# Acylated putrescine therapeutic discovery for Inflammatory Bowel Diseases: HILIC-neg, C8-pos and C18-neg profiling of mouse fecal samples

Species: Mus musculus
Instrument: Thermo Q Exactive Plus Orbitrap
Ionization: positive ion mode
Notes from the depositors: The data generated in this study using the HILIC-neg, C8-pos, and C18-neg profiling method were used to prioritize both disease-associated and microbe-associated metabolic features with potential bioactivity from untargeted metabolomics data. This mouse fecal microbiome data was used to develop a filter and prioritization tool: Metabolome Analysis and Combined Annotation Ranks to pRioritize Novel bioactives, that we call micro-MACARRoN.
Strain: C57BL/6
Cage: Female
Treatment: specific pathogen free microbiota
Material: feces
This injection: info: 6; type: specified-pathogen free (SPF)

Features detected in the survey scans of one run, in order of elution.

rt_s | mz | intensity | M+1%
411 | 657.433 | 5.0e5 | 40
411 | 683.499 | 3.9e5 | -
412 | 668.490 | 4.5e5 | -
412 | 811.607 | 3.5e5 | -
412 | 423.344 | 2.9e5 | 26
413 | 413.378 | 6.3e5 | 32
413 | 668.824 | 4.3e5 | 69
413 | 722.181 | 3.0e5 | -
413 | 453.370 | 1.0e6 | 31
413 | 546.415 | 6.0e5 | 86
413 | 653.814 | 4.2e5 | 36
413 | 810.605 | 7.4e5 | 90
414 | 379.318 | 6.8e5 | 24
414 | 374.363 | 3.9e5 | 26
414 | 654.148 | 5.4e5 | -
414 | 692.830 | 3.7e5 | -
414 | 401.300 | 3.4e5 | -
414 | 654.483 | 3.0e5 | -
414 | 639.807 | 3.2e5 | -
415 | 639.139 | 4.4e5 | 119
416 | 237.075 | 8.1e5 | -
416 | 678.155 | 3.1e5 | 71
416 | 439.355 | 6.6e5 | -
416 | 761.549 | 3.2e5 | -
416 | 463.378 | 3.0e5 | 25
417 | 402.358 | 4.5e5 | -
417 | 610.457 | 3.2e5 | -
417 | 440.373 | 9.5e5 | 30
417 | 624.464 | 4.3e5 | 118
417 | 732.198 | 4.1e5 | -
417 | 648.470 | 3.0e5 | -
418 | 731.863 | 3.5e5 | 39
418 | 648.804 | 3.2e5 | -
418 | 516.478 | 6.2e5 | 38
418 | 609.788 | 5.2e5 | 101
418 | 732.532 | 3.0e5 | -
419 | 449.154 | 3.5e5 | -
419 | 397.346 | 1.8e6 | 31
419 | 419.329 | 3.8e5 | -
419 | 595.112 | 4.8e5 | -
